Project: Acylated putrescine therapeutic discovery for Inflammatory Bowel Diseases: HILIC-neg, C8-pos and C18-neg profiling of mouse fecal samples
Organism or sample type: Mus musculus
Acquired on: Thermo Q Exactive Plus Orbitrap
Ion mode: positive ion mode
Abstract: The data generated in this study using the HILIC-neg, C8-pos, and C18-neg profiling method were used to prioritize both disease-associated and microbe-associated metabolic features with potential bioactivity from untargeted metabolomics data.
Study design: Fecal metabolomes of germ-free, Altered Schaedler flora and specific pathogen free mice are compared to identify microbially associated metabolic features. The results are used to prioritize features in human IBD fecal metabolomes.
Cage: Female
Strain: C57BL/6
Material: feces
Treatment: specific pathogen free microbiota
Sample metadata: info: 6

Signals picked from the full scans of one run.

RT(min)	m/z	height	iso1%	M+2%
0.69	354.184	3.4e5	-	-
0.69	394.234	3.4e5	-	-
0.69	490.287	3.3e5	-	-
0.69	305.186	3.3e5	-	-
0.69	288.254	3.3e5	-	-
0.69	435.236	3.3e5	-	-
0.69	261.123	3.2e5	-	-
0.69	344.182	3.2e5	-	-
0.69	368.230	3.2e5	-	-
0.69	277.155	3.2e5	-	-
0.69	401.276	3.1e5	-	-
0.69	386.239	3.1e5	-	-
0.69	404.217	3.1e5	-	-
0.69	315.171	3.0e5	-	-
0.69	444.246	3.0e5	-	-
0.69	487.289	3.0e5	-	-
0.70	297.145	1.6e6	19	15
0.70	533.298	1.5e6	39	-
0.70	245.186	1.5e6	-	-
0.70	350.208	1.1e6	-	-
0.70	281.150	1.0e6	-	-
0.70	639.324	9.1e5	46	-
0.70	292.248	8.9e5	-	-
0.70	279.171	8.7e5	-	-
0.70	300.192	8.1e5	-	-
0.70	611.268	7.9e5	-	-
0.70	444.282	7.7e5	-	-
0.70	306.264	7.3e5	-	-
0.70	441.201	6.8e5	-	-
0.70	488.308	6.6e5	-	-
0.70	502.323	6.6e5	-	-
0.70	414.203	6.2e5	-	-
0.70	309.181	5.7e5	-	-
0.70	520.282	5.6e5	-	-
0.70	342.239	5.5e5	-	-
0.70	402.235	5.4e5	-	-
0.70	480.279	5.3e5	-	-
0.70	354.214	5.3e5	-	-
0.70	267.113	5.2e5	-	-
0.70	285.127	5.0e5	-	-
0.70	285.181	5.0e5	-	-
0.70	312.192	5.0e5	-	-
0.70	334.213	5.0e5	-	-
0.70	346.213	4.9e5	-	-
0.70	341.153	4.7e5	-	-
0.70	301.156	4.6e5	-	-
0.70	336.145	4.5e5	-	-
0.70	403.255	4.4e5	-	-
0.70	395.228	4.3e5	-	-
0.70	498.289	4.3e5	-	-
0.70	446.228	4.3e5	-	-
0.70	414.235	4.2e5	-	-
0.70	249.160	4.1e5	-	-
0.70	303.171	4.0e5	-	-
0.70	417.271	3.9e5	-	-
0.70	366.239	3.8e5	-	-
0.70	334.176	3.8e5	-	-
0.70	460.313	3.7e5	-	-
0.70	275.139	3.7e5	-	-
0.70	727.351	3.7e5	-	-
0.70	357.148	3.7e5	-	-
0.70	350.219	3.6e5	-	-
0.70	515.286	3.5e5	-	-
0.70	465.271	3.4e5	-	-
0.70	462.270	3.3e5	-	-
0.70	320.280	3.3e5	-	-
0.70	539.285	3.3e5	-	-
0.70	517.299	3.2e5	-	-
0.70	371.229	3.2e5	-	-
0.70	336.202	3.2e5	-	-
0.70	260.150	3.2e5	-	-
0.70	315.155	3.2e5	-	-
0.70	291.170	3.1e5	-	-
0.70	402.202	3.1e5	-	-
0.70	396.193	3.1e5	-	-
0.70	598.336	3.1e5	-	-
0.70	389.207	3.0e5	-	-
0.70	408.213	3.0e5	-	-
0.70	519.282	3.0e5	-	-
0.70	541.266	1.7e6	32	-
0.70	430.211	9.5e5	-	-
0.70	563.322	9.1e5	-	-
0.70	477.271	8.9e5	-	-
0.70	364.223	8.6e5	-	-
0.70	458.297	8.0e5	-	-
0.70	533.326	8.0e5	36	-
0.70	267.170	5.7e5	-	-
0.70	357.181	5.3e5	-	-
0.70	355.187	5.1e5	-	-
0.70	293.150	4.9e5	-	-
0.70	235.112	4.7e5	-	-
0.70	434.228	4.3e5	-	-
0.70	337.213	4.0e5	-	-
0.70	347.161	3.9e5	-	-
0.70	321.144	3.7e5	-	-
0.70	349.176	3.5e5	-	-
0.70	456.282	3.3e5	-	-
0.70	568.315	3.2e5	-	-
0.70	343.168	3.0e5	-	-
0.70	320.161	2.9e5	-	-
0.71	488.253	7.9e5	-	-
0.71	377.192	7.9e5	-	-
0.71	535.276	7.3e5	37	-
0.71	442.268	6.7e5	-	-
0.71	511.256	5.0e5	-	-
0.71	555.280	5.0e5	-	-
0.71	228.123	4.1e5	-	-
0.71	301.119	4.1e5	-	-
0.71	506.282	4.1e5	-	-
0.71	376.223	4.1e5	-	-
0.71	347.182	4.0e5	-	-
0.71	240.069	3.6e5	-	-
0.71	416.287	3.5e5	-	-
0.71	326.171	3.4e5	-	-
0.71	370.244	3.2e5	-	-
0.71	274.165	3.2e5	-	-
0.71	342.212	3.2e5	-	-
0.71	346.187	3.2e5	-	-
0.71	584.309	3.0e5	-	-
0.71	439.255	3.0e5	-	-
0.71	327.155	2.9e5	-	-
0.71	273.124	1.1e6	26	-
0.71	269.175	8.8e5	-	-
0.71	643.296	7.9e5	34	-
0.71	399.261	6.5e5	-	-
0.71	571.275	6.4e5	-	-
0.71	246.017	5.6e5	-	-
0.71	516.339	5.5e5	-	-
0.71	290.160	5.2e5	-	-
0.71	329.171	4.9e5	-	-
0.71	348.144	4.7e5	-	-
0.71	499.254	4.3e5	-	-
0.71	364.187	4.2e5	-	-
0.71	238.107	4.1e5	-	-
0.71	567.282	4.0e5	-	-
0.71	350.172	3.9e5	-	-
0.71	659.269	3.8e5	-	-
0.71	242.085	3.8e5	-	-
0.71	359.181	3.5e5	-	-
0.71	373.140	3.5e5	-	-
0.71	567.317	3.4e5	-	-
0.71	597.289	3.3e5	-	-
0.71	388.187	3.2e5	-	-
0.71	268.202	3.1e5	-	-
0.71	560.366	3.0e5	-	-
0.72	341.171	8.9e5	-	-
0.72	472.313	6.7e5	-	-
0.72	414.270	6.4e5	-	-
0.72	326.161	4.8e5	-	-
0.72	393.213	3.4e5	-	-
0.72	428.250	3.0e5	-	-
0.72	421.244	3.0e5	-	-
0.72	387.156	7.7e5	-	-
0.72	412.236	5.1e5	-	-
0.72	265.165	4.2e5	-	-
0.72	450.235	3.9e5	-	-
0.72	547.312	3.1e5	-	-
0.72	283.108	3.0e5	-	-
0.73	603.303	6.3e5	-	-
0.73	489.308	5.9e5	34	-
0.73	287.148	4.5e5	-	-
0.73	530.354	3.6e5	-	-
0.73	318.191	3.1e5	-	-
0.73	369.225	3.0e5	-	-
0.74	428.286	4.9e5	-	-
0.74	511.291	4.4e5	-	-
0.74	345.189	4.5e5	-	-
0.74	625.285	4.2e5	-	-
0.74	367.210	3.8e5	-	-
0.75	242.100	1.0e6	-	-
0.75	437.096	3.1e5	-	-
0.75	585.292	5.9e5	-	-
0.75	486.328	4.2e5	-	-
0.75	340.233	4.0e5	-	-
0.75	406.132	4.0e5	-	-
0.75	381.249	3.5e5	-	-
0.75	251.126	3.4e5	-	-
0.75	277.090	3.0e5	-	-
0.75	267.121	2.9e5	-	-
0.76	398.275	9.9e5	14	-
0.76	323.207	8.9e5	-	-
0.76	456.317	4.1e5	-	-
0.76	307.044	3.2e5	-	-
0.76	365.106	4.5e5	-	-
0.77	311.121	1.2e6	15	-
0.77	305.084	4.5e5	-	-
0.77	237.084	4.4e5	-	-
0.77	261.095	3.0e5	-	-
0.77	281.111	3.6e5	-	-
0.77	275.075	3.3e5	-	-
0.77	437.127	3.0e5	-	-
0.87	416.135	3.9e5	-	-
0.89	252.045	3.9e5	14	10
2.48	278.232	4.8e5	14	-
2.65	449.154	1.0e6	-	-
2.73	238.067	4.0e5	-	-
2.80	295.105	6.5e5	19	-
2.84	430.210	6.1e5	21	-
2.86	265.164	3.1e5	-	-
2.91	273.123	5.1e5	-	-
3.00	639.324	5.3e5	31	8
3.00	306.264	4.3e5	19	-
3.01	533.297	6.0e5	-	-
3.02	574.289	3.0e5	32	-
3.03	535.276	5.7e5	30	-
3.03	433.173	4.3e5	30	-
3.05	463.184	1.7e6	26	7
3.05	441.202	1.0e6	28	6
3.08	598.335	5.3e5	32	9
3.09	549.292	1.7e6	31	7
3.10	370.243	3.5e5	-	-
3.11	341.171	1.5e6	19	-
3.12	511.255	1.2e6	33	-
3.12	568.313	3.2e5	36	-
3.14	505.279	1.4e6	23	-
3.14	488.253	9.0e5	24	-
3.16	414.270	6.7e5	-	-
3.17	334.186	8.8e5	15	-
3.17	339.141	4.2e5	-	-
3.18	477.271	7.9e5	28	-
3.18	410.253	5.3e5	27	-
3.19	227.125	3.0e5	-	-
3.21	458.296	6.6e5	25	-
3.21	309.087	4.3e5	19	-
3.21	377.280	3.5e5	27	-
3.22	567.281	4.9e5	36	-
3.23	591.319	1.7e6	36	-
3.23	348.144	1.4e6	22	4
3.23	353.099	3.9e5	20	-
3.24	340.233	1.2e6	17	-
3.24	345.188	6.2e5	-	-
3.24	615.316	3.1e5	38	-
3.25	398.239	4.8e5	19	-
3.26	502.322	5.5e5	20	-
3.26	321.110	6.0e5	22	-
3.27	611.267	1.6e6	31	-
3.27	299.128	3.3e5	22	-
3.28	621.313	1.6e6	37	-
3.28	643.295	4.3e5	31	-
3.28	546.348	3.1e5	-	-
3.28	531.310	3.1e5	37	-
3.28	367.209	5.7e5	-	-
3.28	277.128	4.9e5	-	-
3.29	442.265	5.3e5	20	-
3.29	327.141	3.7e5	19	-
3.29	238.141	3.5e5	-	-
3.29	625.284	3.3e5	-	-
3.30	384.259	6.8e5	21	-
3.30	591.299	3.7e5	33	-
3.30	395.290	3.3e5	28	-
3.32	254.172	5.6e5	15	-
3.32	252.157	5.0e5	-	-
3.34	546.294	5.1e5	16	-
3.34	371.241	3.9e5	19	-
3.35	428.285	1.5e6	19	-
3.35	549.137	7.2e5	28	-
3.35	472.244	3.1e5	30	-
3.36	587.305	3.5e5	-	-
3.36	547.348	3.1e5	32	-
3.37	478.254	3.2e5	34	-
3.37	385.175	3.5e5	20	-
3.38	472.312	1.4e6	25	5
3.38	567.317	1.1e6	34	11
3.38	704.350	5.9e5	36	9
3.38	412.254	4.5e5	-	-
3.38	561.291	6.5e5	30	-
3.38	686.339	4.2e5	39	-
3.38	303.170	3.4e5	-	-
3.39	488.239	3.5e5	30	-
3.40	547.312	9.4e5	-	-
3.40	623.362	4.9e5	59	-
3.40	458.228	3.8e5	30	-
3.41	516.338	1.0e6	29	-
3.41	541.266	1.5e6	34	-
3.43	573.292	1.0e6	33	-
3.43	563.248	8.1e5	32	-
3.43	603.302	1.4e6	35	-
3.43	608.277	6.1e5	-	-
3.43	369.225	5.1e5	20	-
3.43	595.274	4.1e5	35	-
3.44	625.284	7.6e5	36	-
3.44	561.327	6.4e5	34	-
3.44	534.329	5.9e5	-	-
3.44	414.194	3.0e5	-	-
3.44	560.364	6.0e5	36	-
3.44	462.268	5.8e5	35	-
3.44	481.281	3.2e5	-	-
3.44	583.310	3.0e5	-	-
3.44	618.237	1.2e6	30	13
3.44	498.288	1.1e6	33	-
3.44	456.281	9.8e5	18	-
3.44	397.256	3.9e5	-	-
3.44	604.390	3.5e5	31	-
3.44	651.229	3.4e5	34	-
3.44	662.202	3.1e5	-	-
3.44	656.184	3.1e5	-	-
3.45	542.252	4.0e5	33	-
3.45	395.241	3.0e5	-	-
3.46	511.256	9.1e5	27	-
3.46	450.285	8.9e5	24	-
3.46	553.338	8.2e5	37	-
3.46	596.344	5.1e5	32	-
3.47	438.285	1.3e6	-	-
3.47	252.157	1.3e6	-	-
3.47	230.175	4.2e5	-	-
3.47	500.307	3.7e5	27	-
3.47	533.272	3.6e5	20	-
3.48	525.270	4.3e5	35	-
3.48	607.274	1.8e6	-	-
3.48	621.363	1.1e6	27	-
3.48	480.278	1.1e6	-	-
3.48	516.299	9.1e5	31	-
3.48	539.286	8.7e5	27	-
3.48	565.264	6.1e5	34	-
3.49	268.188	9.6e5	15	-
3.49	410.220	6.7e5	19	-
3.49	651.359	3.7e5	44	-
3.49	577.263	3.2e5	-	-
3.49	555.281	6.8e5	35	-
3.53	567.281	4.7e5	31	-
3.53	238.177	3.7e5	-	-
3.53	538.302	1.1e6	33	7
3.54	362.217	5.0e5	20	-
3.54	543.280	4.4e5	35	-
3.55	574.380	1.1e6	33	6
3.55	470.296	6.5e5	22	-
3.55	557.296	4.6e5	-	-
3.55	496.303	4.0e5	31	-
3.57	442.316	1.3e6	26	-
3.57	618.406	7.2e5	30	-
3.57	246.243	1.0e6	16	-
3.57	466.237	7.9e5	24	-
3.57	381.311	6.6e5	24	-
3.57	535.305	3.8e5	44	-
3.57	232.191	3.0e5	-	-
3.58	633.349	5.7e5	31	-
3.58	298.199	5.3e5	25	-
3.58	603.302	4.3e5	40	-
3.58	431.315	4.2e5	28	-
3.58	662.376	3.8e5	-	-
3.58	662.432	3.8e5	40	-
3.58	488.219	3.0e5	-	-
3.59	545.332	1.1e6	25	-
3.59	514.323	6.1e5	20	-
3.59	413.305	5.8e5	28	-
3.59	484.363	4.6e5	32	-
3.59	489.320	3.9e5	27	-
3.59	679.405	3.5e5	-	-
3.60	495.260	3.8e5	-	-
3.61	461.272	1.5e6	24	-
3.61	422.256	3.8e5	-	-
3.61	413.240	3.5e5	-	-
3.61	392.210	3.4e5	-	-
3.61	439.290	1.6e6	22	7
3.61	386.253	1.1e6	-	-
3.61	410.290	6.0e5	23	-
3.61	359.269	4.2e5	31	-
3.62	509.356	4.6e5	29	-
3.63	240.196	7.4e5	16	-
3.63	597.287	1.1e6	35	10
3.63	401.337	4.3e5	27	-
3.63	464.283	3.2e5	32	-
3.64	501.306	4.2e5	35	-
3.64	298.178	3.7e5	-	-
3.65	563.289	1.0e6	37	-
3.65	588.395	1.7e6	30	-
3.65	378.212	9.6e5	22	-
3.65	243.195	8.0e5	12	-
3.65	504.262	5.5e5	34	-
3.65	585.271	3.2e5	29	-
3.65	234.185	3.0e5	-	-
3.66	375.227	3.3e5	-	-
3.66	450.306	2.9e5	-	-
3.66	487.288	6.0e5	24	-
3.66	333.263	4.9e5	-	-
3.67	316.188	1.8e6	20	6
3.67	632.421	1.1e6	33	-
3.67	427.267	9.9e5	-	-
3.67	383.242	6.6e5	15	-
3.67	455.261	3.6e5	26	-
3.68	394.226	7.5e5	20	-
3.68	589.302	5.7e5	45	-
3.68	345.242	3.8e5	31	-
3.68	398.290	6.9e5	-	-
3.68	676.447	6.3e5	45	-
3.68	267.195	5.9e5	-	-
3.68	403.245	3.9e5	24	-
3.69	249.185	6.7e5	18	-
3.69	325.199	5.0e5	-	-
3.69	298.199	1.1e6	19	-
3.69	251.000	9.2e5	-	-
3.69	531.316	4.6e5	33	-
3.69	250.112	4.4e5	-	-
3.69	348.274	4.4e5	-	-
3.69	555.318	3.8e5	31	-
3.69	252.997	6.2e5	-	-
3.69	528.338	4.9e5	-	-
3.69	512.343	3.5e5	-	-
3.70	386.253	1.1e6	-	-
3.70	359.196	3.6e5	26	-
